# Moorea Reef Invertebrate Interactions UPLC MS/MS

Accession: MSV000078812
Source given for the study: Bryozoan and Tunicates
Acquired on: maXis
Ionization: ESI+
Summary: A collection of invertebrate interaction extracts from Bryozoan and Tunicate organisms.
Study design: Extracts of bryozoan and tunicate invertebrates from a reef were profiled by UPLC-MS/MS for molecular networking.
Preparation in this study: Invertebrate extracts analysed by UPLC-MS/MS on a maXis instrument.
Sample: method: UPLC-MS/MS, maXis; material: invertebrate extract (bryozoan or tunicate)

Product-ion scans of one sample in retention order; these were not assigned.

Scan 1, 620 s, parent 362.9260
mz,intensity
158.9656,999
226.9527,342
90.9764,284
319.2225,191
101.0566,182
300.3006,178
177.1612,160
361.2143,160
276.1259,146
249.1302,124
333.1668,89
159.9686,84
268.2930,84
320.1578,80
347.1386,49

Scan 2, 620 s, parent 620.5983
mz,intensity
620.5949,999
336.3290,707
311.2927,340
312.2953,279
236.8412,197
616.8680,166
617.9552,166
618.5190,166
562.3942,163
181.1277,160
119.0872,156
144.0900,156
136.0868,150
585.4792,146
142.9351,143
300.0938,143
617.4774,143
226.9481,139
296.1719,139
617.4023,139
334.2023,136
608.0670,136

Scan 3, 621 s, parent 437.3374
mz,intensity
437.3352,999
202.2135,448
202.2463,363
230.2444,363
435.2513,298
240.2603,292
371.1618,292
133.0850,285
230.9826,285
184.2083,279
185.8858,272
189.0830,260
264.1392,253
307.1395,240
378.2683,240
261.0740,234
304.1872,227
425.9896,227
217.0787,214
233.1186,214
212.2443,201
398.6750,201

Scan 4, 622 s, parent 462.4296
mz,intensity
462.4290,999
373.3022,646
416.1942,646
265.0904,611
309.1505,611
460.3636,599
460.2996,576
291.2329,564
399.2987,564
208.9452,540
214.1348,494
459.4039,494
459.4385,494
165.1033,482
361.2802,482
237.1076,470
255.1180,458
460.2441,447
375.3032,435
402.8079,423
235.1272,411
373.2715,411

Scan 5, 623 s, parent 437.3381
mz,intensity
174.1827,999
174.1142,572
172.2245,510
217.0788,500
390.2297,468
181.0796,458
109.1191,448
202.2085,448
311.2876,448
389.2598,448
237.1476,437
182.8262,406
184.8947,395
258.2857,385
300.3421,385
360.2566,385
371.2033,385
434.2977,364
295.1017,354
204.1034,343
306.2514,343
371.1632,343

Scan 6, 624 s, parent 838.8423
mz,intensity
430.9093,999
362.9243,804
184.0733,361
566.8867,280
774.5724,263
431.9162,246
498.9022,177
226.9526,175
835.5328,175
427.7405,169
769.5809,169
294.9446,166
262.2195,163
499.3862,160
835.6810,157
634.8841,149
182.1196,146
432.9103,143
227.9548,137
160.0417,135
433.2787,132
835.6407,126

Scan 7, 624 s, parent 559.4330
mz,intensity
559.4308,999
226.9525,483
216.9218,346
557.4543,336
256.2673,294
419.2596,289
239.9249,275
125.0220,270
460.3596,237
557.3855,227
158.9673,218
241.0844,218
513.4672,218
284.9909,213
123.0417,204
276.9397,204
556.4343,199
556.4719,199
207.1895,194
285.0648,194
449.2888,194
499.3195,194

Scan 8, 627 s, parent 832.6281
mz,intensity
832.6207,999
226.9512,967
158.9639,650
362.9266,587
490.8706,555
430.9173,531
701.3593,516
354.8893,500
113.0642,452
337.2050,396
106.9504,380
686.2711,380
346.1572,373
489.8620,373
278.1986,349
762.5382,341
123.0438,325
277.1513,325
353.0258,325
363.1879,325
617.4854,325
829.6484,325

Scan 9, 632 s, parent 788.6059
mz,intensity
226.9482,999
785.6080,325
729.4897,313
788.5989,301
284.2993,289
304.2460,289
184.0703,271
490.8529,271
158.9714,265
724.4756,265
719.4787,259
630.6122,253
255.1528,247
294.9409,247
422.3314,247
446.9809,247
785.7020,247
542.7856,241
400.2172,235
728.4694,235
725.4819,229
757.9982,229

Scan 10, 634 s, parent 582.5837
mz,intensity
226.9481,999
582.5780,726
311.2998,660
312.3246,642
283.2618,545
312.2867,478
380.8762,430
257.2637,345
328.3234,315
238.2514,309
232.2660,297
227.1475,279
327.2215,279
188.1106,272
258.2856,272
449.2252,272
536.3271,272
315.1843,266
448.0919,254
104.1084,248
244.9444,248
308.9093,248

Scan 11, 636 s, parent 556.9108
mz,intensity
556.9109,999
226.9511,890
216.9176,609
194.0270,429
475.5470,382
201.1645,367
376.8770,343
554.8718,343
406.9502,336
218.9141,320
387.1475,312
453.4000,312
520.5037,312
270.9810,289
272.2102,289
538.5225,289
554.4492,289
345.2070,281
521.4979,273
548.4681,258
301.2838,250
252.1911,242

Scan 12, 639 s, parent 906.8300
mz,intensity
362.9268,999
430.9134,747
226.9539,500
634.8788,286
158.9639,267
90.9801,229
566.8942,221
148.9287,217
498.8980,202
223.7935,198
174.9390,195
739.6888,191
850.7597,191
430.9676,187
497.8221,187
176.9282,172
305.0270,172
470.1791,168
766.4435,168
268.9611,156
376.2630,153
363.9258,149

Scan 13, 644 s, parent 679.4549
mz,intensity
611.4623,999
612.4651,731
397.3446,541
677.5168,376
270.9746,351
379.3334,343
679.4493,314
187.1080,260
116.0908,248
382.9088,231
273.1790,223
611.5146,219
135.0031,215
301.2180,215
265.2509,210
366.2228,210
398.3457,210
115.0877,202
380.3289,202
363.1993,198
496.3146,198
123.1188,190

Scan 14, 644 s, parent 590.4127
mz,intensity
338.3458,999
175.1454,740
199.1435,663
283.2604,620
439.3423,620
587.4568,560
170.1118,500
186.1407,500
268.2310,491
588.5676,474
222.1431,456
237.1627,439
273.1526,439
424.3285,439
319.0590,431
587.4899,422
133.1040,413
292.1534,413
303.1819,413
252.2036,405
173.1281,396
438.3246,396

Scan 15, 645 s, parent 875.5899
mz,intensity
875.5854,999
812.6238,469
873.6174,346
871.7823,314
430.9071,270
362.9256,220
810.3741,209
813.6258,209
211.1444,202
107.0861,191
157.1036,191
229.2776,191
319.2649,188
736.5760,188
147.0173,180
363.9310,177
379.1775,173
647.5918,166
216.9202,159
323.1110,159
668.3507,159
682.4724,159

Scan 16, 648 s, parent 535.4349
mz,intensity
535.4346,999
532.8412,164
329.2466,147
226.9553,133
137.0631,125
212.2327,125
271.3281,125
284.9101,122
298.9303,122
532.4373,122
401.3203,119
216.9409,116
371.1494,113
129.9850,110
473.3806,110
533.2223,105
267.7167,102
326.9841,102
533.3521,102
158.9790,96
264.9252,96
487.3956,96

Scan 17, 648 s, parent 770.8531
mz,intensity
226.9501,999
430.9119,646
362.9253,629
294.9366,228
498.9058,185
184.0716,141
363.9378,137
431.9132,135
637.4800,131
767.4663,123
768.6705,104
156.1553,100
228.9527,98
362.9720,96
351.2008,95
207.9957,93
158.9690,91
700.4559,87
182.9767,85
364.9223,85
646.4439,81
490.4301,79

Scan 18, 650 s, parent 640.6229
mz,intensity
640.6207,999
638.4818,798
637.4737,521
572.4991,472
355.2258,369
311.2931,337
638.6245,326
356.3521,315
371.1648,310
218.9170,293
312.3240,288
638.7299,282
356.8329,271
606.4202,271
260.1942,266
549.4745,261
226.9543,255
314.1999,255
373.3368,255
399.2987,255
349.2095,239
374.3598,239

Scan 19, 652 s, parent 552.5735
mz,intensity
268.2986,999
311.2971,452
312.3029,426
552.5710,396
286.3128,350
262.2497,262
269.3029,256
287.3143,249
268.2540,206
550.6254,193
169.1039,170
145.0993,167
261.0226,157
300.2903,154
95.0853,151
490.3951,151
109.0962,147
143.0771,144
180.9886,144
284.3465,144
550.5055,144
311.3332,141

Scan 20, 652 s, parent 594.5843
mz,intensity
594.5820,999
338.3412,747
312.3257,532
283.2616,296
592.5646,292
311.2988,284
135.0818,272
339.3481,264
116.0552,227
292.2896,215
580.3461,211
211.1389,207
146.1193,199
121.0991,191
54.9466,187
447.2630,187
481.2590,183
206.1572,179
592.3976,179
510.1328,175
298.9167,171
365.3595,171

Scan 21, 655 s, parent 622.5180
mz,intensity
622.5115,999
620.5969,344
311.2965,154
337.3309,145
226.9561,133
619.5524,116
336.9971,106
255.1276,101
171.1221,98
311.3367,95
548.3718,93
314.7184,83
620.6635,83
449.2717,81
620.4250,81
325.2135,79
524.0264,78
284.2928,76
312.2929,76
173.1314,74
109.0713,73
288.3583,73

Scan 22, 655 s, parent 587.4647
mz,intensity
587.4647,999
311.2916,354
585.5527,247
283.2623,198
226.9455,190
585.3698,172
585.5273,172
109.1018,143
284.2961,143
285.2897,140
134.9962,138
294.9274,135
312.2863,133
584.5596,130
305.1698,127
312.3146,127
529.3716,127
585.9263,127
584.4307,125
145.0945,122
486.3469,120
130.0327,117

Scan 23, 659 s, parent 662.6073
mz,intensity
662.6040,999
356.3527,479
598.5168,436
226.9506,221
357.1973,171
420.2739,160
267.1214,148
535.4475,145
381.2453,142
530.1403,139
312.7946,136
341.0288,134
377.1935,131
294.9443,128
304.1940,128
320.8521,125
311.2949,122
325.2127,122
147.1163,119
363.9312,119
366.9044,119
561.3285,119

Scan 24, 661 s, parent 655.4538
mz,intensity
587.4678,999
226.9501,326
588.4761,261
653.5034,226
589.4928,202
159.1196,183
652.9081,174
587.6039,152
359.2569,140
196.1829,136
235.1517,133
241.2048,133
652.5610,133
653.6198,133
367.0572,130
598.5556,130
200.9700,127
571.5349,127
652.4733,127
137.0981,124
163.0728,121
311.2561,121

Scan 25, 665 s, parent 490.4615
mz,intensity
490.4631,999
361.2574,194
178.1314,166
376.8074,159
379.2359,155
345.2770,152
436.3598,152
162.9508,148
179.0963,148
224.0883,148
487.3692,148
487.3341,145
75.9969,138
322.8539,138
158.9637,134
415.9629,131
226.9467,127
429.2841,120
230.2395,117
237.1045,113
289.1491,113
451.3481,113

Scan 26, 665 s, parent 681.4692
mz,intensity
614.4836,999
613.4819,724
270.9792,314
681.4600,284
379.3305,232
611.5639,202
679.4528,202
679.5424,202
397.3615,172
549.4822,172
116.0744,169
615.4843,169
141.0620,165
550.4521,165
613.5822,162
679.3484,162
360.2601,159
678.5588,159
405.3627,155
478.5269,152
541.4290,152
549.4409,146

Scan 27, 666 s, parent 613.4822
mz,intensity
611.5339,999
613.4789,788
239.0931,663
278.3013,596
95.0930,586
286.2779,567
353.1638,567
360.2636,557
176.1143,538
197.1449,519
156.1428,509
226.9435,500
576.3943,490
549.4465,480
479.2926,461
549.3854,461
234.1977,432
265.9717,432
385.2630,413
303.2751,404
610.5089,404
357.0769,394

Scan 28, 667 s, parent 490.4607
mz,intensity
490.4613,999
488.4233,404
158.9688,389
469.2566,375
373.2750,345
298.9129,338
226.9465,330
426.9298,330
357.1671,323
218.9182,309
488.3562,309
203.1126,301
65.0788,294
429.3497,264
165.1312,257
216.9261,257
254.8668,257
279.1447,250
423.2678,250
260.1169,242
366.9042,235
162.9354,228

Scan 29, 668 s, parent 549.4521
mz,intensity
268.2961,999
549.4487,848
269.3039,620
296.3260,620
311.2930,620
286.3051,484
264.2847,454
130.1506,439
226.9497,401
547.3971,394
212.2414,371
278.1622,371
453.3745,371
546.4714,363
179.1097,340
483.3424,340
261.2283,333
287.3392,325
512.3317,310
431.3719,303
207.9545,295
232.9273,295

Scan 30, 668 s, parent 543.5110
mz,intensity
543.5110,999
540.5336,221
283.2769,201
541.5355,201
541.5725,198
226.9510,195
296.1617,188
510.3482,188
284.2860,165
311.2932,165
541.3920,158
458.3217,145
134.9985,142
327.8227,139
140.1422,132
280.9890,132
312.3095,129
429.3295,129
433.3653,129
136.0033,125
523.5483,122
256.2693,119

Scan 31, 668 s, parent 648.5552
mz,intensity
648.5610,999
243.9377,772
135.1164,495
612.6368,478
283.2306,461
293.1436,461
242.9273,453
173.1392,411
461.0381,403
351.6632,394
340.3205,369
433.3156,369
362.9341,361
449.8240,361
203.1837,352
360.2488,352
175.9534,344
226.9497,344
296.1685,344
311.0138,344
474.9008,344
158.9665,327

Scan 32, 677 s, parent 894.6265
mz,intensity
226.9527,999
826.6295,677
766.4655,611
803.5671,533
224.1212,522
158.9628,511
229.1515,500
796.7988,488
430.9138,477
769.4761,477
124.0875,466
251.1216,455
370.1274,433
557.8804,433
367.1640,422
530.8510,422
620.3709,422
759.6758,422
790.5958,411
891.6227,411
362.9241,400
235.1280,389

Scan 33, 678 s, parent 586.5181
mz,intensity
586.5164,999
264.2712,387
311.2951,233
226.9567,230
137.0631,154
381.2879,146
295.1461,143
233.1551,140
499.3327,138
285.2796,132
466.3362,132
569.5489,129
169.0832,126
522.5189,123
538.8545,123
584.5922,123
553.3513,121
158.9615,118
231.2094,118
377.2788,118
278.1789,112
327.2253,112

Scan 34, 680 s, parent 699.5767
mz,intensity
226.9496,999
699.5742,579
362.9255,388
430.9207,211
158.9633,171
227.9536,151
294.9358,146
409.0873,106
248.1015,94
625.4734,90
550.4585,85
223.8323,82
570.8735,82
633.4876,82
663.4547,77
226.7759,75
323.1720,73
630.5308,73
697.0466,73
186.1109,71
351.2343,71
359.2905,71

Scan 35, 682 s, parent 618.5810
mz,intensity
338.3415,999
311.2940,804
616.5530,174
263.1314,171
615.5547,166
618.5718,166
312.3260,160
356.3407,152
156.9341,136
139.0752,131
217.1928,125
339.3449,123
352.3234,123
530.9739,123
583.4113,123
600.5417,123
361.2761,120
313.3224,118
606.2336,118
174.1324,115
135.1787,110
165.1594,110

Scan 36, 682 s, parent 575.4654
mz,intensity
575.4578,999
573.4388,910
244.9660,820
226.9516,705
158.9689,641
351.2677,615
572.9091,615
299.2432,602
241.1890,577
241.2137,564
317.2106,564
355.8152,564
501.4677,564
232.2113,551
193.0777,538
371.1637,538
529.1331,538
295.2141,512
323.1147,512
303.8887,487
151.1505,474
236.1529,474

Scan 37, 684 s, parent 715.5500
mz,intensity
647.5635,999
148.0078,525
648.5582,491
626.6078,465
371.1876,456
625.1450,456
218.9198,422
466.8685,413
713.6385,413
88.0671,396
312.0317,396
348.2510,388
226.9555,379
544.5154,379
237.0874,370
333.2066,370
671.3985,370
227.9575,362
453.1456,353
447.9107,344
485.3689,344
653.5327,344

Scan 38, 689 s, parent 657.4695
mz,intensity
589.4789,999
590.4862,343
655.5862,144
655.5482,76
589.7758,72
655.4163,68
177.1481,66
591.4825,65
589.5991,63
592.4753,60
165.0881,58
288.1965,52
431.4178,50
273.1806,48
301.2184,48
312.3203,47
424.8618,47
389.2522,46
401.2490,45
590.0414,45
642.5011,45
452.2279,43

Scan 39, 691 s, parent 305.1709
mz,intensity
260.1333,999
197.1284,894

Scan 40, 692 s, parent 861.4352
mz,intensity
226.9498,999
294.9417,146
859.6321,138
253.1364,128
500.3537,123
226.9947,115
233.1338,115
317.1684,115
215.8380,112
562.2670,112
675.4094,112
158.9568,110
88.9616,107
143.9420,107
195.0673,107
235.1303,107
430.9109,107
469.9251,107
295.9496,105
117.9203,102
227.9536,100
648.2760,100

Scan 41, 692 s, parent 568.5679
mz,intensity
226.9510,999
568.5638,638
158.9646,559
284.2932,253
312.3189,165
283.2595,159
311.2897,151
166.0861,114
527.4193,112
300.0801,104
220.1312,102
148.9579,100
160.9740,100
314.3304,100
227.0007,98
566.5685,98
278.2884,96
527.8214,94
159.1170,92
159.9661,92
285.2945,90
483.4037,86

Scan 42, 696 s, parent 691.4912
mz,intensity
623.4998,999
624.5063,387
625.5026,204
123.0813,198
352.8959,177
620.5462,174
243.2352,165
266.2574,153
382.1269,144
224.0763,141
587.5647,135
623.5894,135
216.9128,132
229.0037,132
279.2047,132
226.9509,129
115.0871,126
158.9610,126
689.4775,123
354.9117,120
688.4234,120
628.4978,117

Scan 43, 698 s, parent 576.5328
mz,intensity
576.5308,999
289.2101,299
249.1366,293
263.1607,287
123.0902,281
517.2643,270
121.0859,264
430.7319,264
513.5030,253
514.4725,247
313.2452,235
573.5049,230
157.8825,224
193.1138,212
347.2276,201
389.3421,201
542.3181,201
242.9315,195
457.3174,195
573.8193,195
163.0905,190
247.1502,184

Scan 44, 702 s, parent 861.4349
mz,intensity
226.9518,999
158.9620,351
294.9406,182
226.9930,169
217.0989,108
612.1486,106
289.1420,99
485.2896,99
587.2364,91
253.1961,89
228.9586,85
304.2111,80
225.1552,78
474.9218,76
499.9008,76
608.8560,76
263.1216,74
405.2701,74
589.5280,72
677.5551,72
500.3679,70
295.9491,65

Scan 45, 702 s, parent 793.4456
mz,intensity
226.9537,999
158.9651,558
656.5303,250
564.4991,246
436.4258,229
252.8765,221
731.5211,212
789.6995,204
791.5642,204
245.2274,187
327.8978,175
778.5382,171
725.5085,166
589.4797,162
438.4142,158
204.0121,150
250.1795,150
158.1998,146
184.0643,146
248.1576,146
536.6212,146
614.5765,146

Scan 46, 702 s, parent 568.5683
mz,intensity
226.9501,999
158.9645,630
264.2652,472
284.2928,307
311.2936,303
285.2419,236
568.5620,222
227.9551,207
159.9659,182
339.2897,178
566.3593,156
98.0205,136
452.3495,118
285.3066,113
312.3266,109
263.1829,107
230.9913,105
374.3438,105
516.4224,105
157.1060,102
283.2611,102
62.0205,100

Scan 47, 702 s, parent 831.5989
mz,intensity
226.9510,999
766.4769,793
767.4838,501
831.6019,367
767.4911,216
684.4739,193
768.4739,193
719.5314,170
422.9362,164
263.1151,151
502.8714,144
421.3343,134
783.7748,134
158.9588,131
693.5215,131
155.1055,128
573.5087,128
767.5942,128
277.1841,124
543.4712,121
221.1501,118
265.9554,118

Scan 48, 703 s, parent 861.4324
mz,intensity
226.9512,999
294.9373,248
158.9639,191
227.9545,116
381.2372,103
251.1245,90
147.8578,88
767.8652,81
325.2169,78
589.4807,76
586.9769,75
796.7251,71
189.1596,70
324.1418,70
109.1024,68
297.1826,68
498.9076,68
534.7943,66
690.4564,66
723.5875,66
455.2228,65
610.4479,65

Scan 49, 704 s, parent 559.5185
mz,intensity
559.5143,999
313.2716,350
557.4933,324
454.3109,289
458.4622,241
313.0551,232
158.9614,219
543.4997,219
229.7871,215
526.8803,193
378.2682,188
308.1756,180
423.2067,180
226.9737,175
546.5318,175
255.1910,166
357.1431,166
557.4344,166
230.9281,162
239.2379,162
301.1698,162
489.2460,162

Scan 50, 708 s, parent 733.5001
mz,intensity
665.5195,999
362.9230,760
226.9460,678
666.5239,550
649.5070,458
158.9639,422
435.2014,422
291.1310,403
588.5826,403
667.5179,403
430.9383,394
550.2906,394
689.4428,394
730.6547,394
374.9141,358
184.0679,348
391.1651,348
730.5862,348
664.6849,339
703.8741,339
409.1598,330
597.5288,321

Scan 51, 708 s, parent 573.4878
mz,intensity
371.2069,999
573.4811,924
571.5125,850
571.4711,755
371.1658,606
493.9027,606
244.9599,563
226.9594,542
221.1060,510
335.1992,500
359.2453,489
206.1257,478
472.3166,478
571.4202,457
457.1939,404
405.3146,393
205.0876,383
279.0918,383
285.2929,383
123.0372,361
218.9169,361
503.3806,361

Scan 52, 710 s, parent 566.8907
mz,intensity
226.9507,999
158.9642,459
312.3230,164
284.2946,152
264.2714,117
312.2956,91
133.1034,73
362.9154,73
135.0055,66
280.1696,65
249.1555,64
121.9059,62
295.9428,60
473.0651,60
503.3765,60
362.9495,59
535.3146,59
126.0515,57
564.3254,57
565.3608,57
90.9756,56
265.2747,56

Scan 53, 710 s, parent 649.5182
mz,intensity
649.5156,999
106.0679,169
226.9461,157
181.1225,120
264.2816,114
646.5522,108
303.2376,106
207.1008,104
563.1778,102
284.2224,98
323.0150,96
256.1580,94
376.9042,94
556.2935,92
158.9691,90
363.2868,90
378.2840,90
528.4203,90
529.4633,90
589.4471,90
646.6112,87
223.0951,85

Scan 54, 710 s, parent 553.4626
mz,intensity
553.4560,999
284.2953,273
216.9226,203
197.1200,182
286.2951,132
237.1384,129
341.3047,129
539.4319,129
551.4279,129
170.1089,126
504.4213,120
530.8372,120
257.9597,118
268.2964,118
270.2792,118
228.2251,115
242.0736,115
251.1215,115
436.2314,115
550.6017,115
217.0759,112
255.2071,112

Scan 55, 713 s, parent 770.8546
mz,intensity
226.9496,999
362.9260,827
430.9131,455
767.4769,172
768.4816,154
498.8992,142
184.0736,129
294.9398,122
158.9627,116
431.7516,89
227.9634,86
222.0029,82
295.0329,79
768.5851,77
168.9847,76
768.1182,76
353.0517,73
240.9852,70
327.2860,68
195.0060,67
507.1267,67
147.0559,65

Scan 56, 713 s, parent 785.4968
mz,intensity
650.5175,999
649.5159,872
122.0968,566
184.0727,547
362.9247,509
624.8215,445
781.7473,439
226.9516,420
651.5231,331
749.5502,325
327.1960,312
582.4315,312
208.0002,305
441.3010,305
379.2860,299
378.2795,293
406.3200,293
187.0372,280
422.2249,280
485.2591,280
498.8921,280
652.4650,280

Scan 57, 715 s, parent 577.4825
mz,intensity
577.4785,999
226.9507,484
575.4153,433
501.9177,319
177.1293,288
327.1349,273
209.0543,268
279.2345,263
336.2559,258
339.2899,247
194.0877,237
265.2748,232
401.8979,221
265.1355,216
281.0955,206
372.1615,206
360.0371,201
546.8244,201
575.3815,201
371.1492,196
442.2961,196
261.1381,180

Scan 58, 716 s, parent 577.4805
mz,intensity
577.4795,999
575.4702,290
575.3798,269
575.2587,228
305.1696,192
243.9430,179
575.5307,179
85.0180,171
109.1024,171
303.8854,163
265.1000,155
319.1940,155
556.8420,155
371.1877,147
575.3065,147
428.3532,143
575.4188,143
279.1582,135
369.9625,135
226.9437,130
314.8947,130
373.1945,126

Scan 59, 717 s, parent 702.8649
mz,intensity
226.9514,999
362.9260,321
430.9105,159
638.5220,143
227.9506,121
637.5105,109
158.9639,86
294.9372,84
430.9548,72
566.9410,63
198.0313,54
608.5870,50
546.3118,49
363.9301,47
563.4561,47
638.4786,47
267.9771,46
429.3748,46
632.5720,46
219.1289,45
354.0468,43
421.2451,43

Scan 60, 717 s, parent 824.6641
mz,intensity
691.5241,999
257.2227,728
274.2565,638
258.2291,597
275.2360,548
292.2555,541
226.9543,520
430.9053,520
466.4219,500
644.5933,500
822.6053,416
521.1663,381
217.1930,368
325.1058,368
334.2641,361
232.9213,354
165.1595,347
179.1798,347
488.4457,347
370.3622,340
804.5705,340
207.0921,333

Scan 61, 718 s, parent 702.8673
mz,intensity
226.9501,999
362.9267,253
294.9366,143
158.9649,102
637.5182,81
430.9143,62
227.9536,52
363.9223,46
297.9406,43
362.7748,40
289.2200,39
637.5940,39
661.5092,38
126.0603,37
634.5441,37
53.0249,35
365.0893,35
126.0268,34
328.2403,34
226.1772,34
560.5935,34
638.5196,33

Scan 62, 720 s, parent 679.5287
mz,intensity
677.5532,999
679.5264,910
226.9464,742
336.9273,702
677.6042,544
158.9688,485
376.2166,475
588.8042,475
228.1921,455
369.2510,435
379.2202,435
270.9736,425
495.2754,425
404.9020,415
677.4859,415
664.4537,406
437.4197,396
595.5076,396
615.4871,396
272.9750,376
675.4758,376
200.9527,366

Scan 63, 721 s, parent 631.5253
mz,intensity
226.9512,999
631.5277,326
158.9639,144
294.9321,125
362.9289,113
629.5165,104
628.5452,80
191.1397,58
629.3926,58
227.9545,56
353.0818,55
91.9903,54
349.1983,52
365.2643,52
562.5035,51
363.8402,48
295.0878,47
572.5095,45
53.9690,43
227.0965,41
279.1981,41
349.1499,41
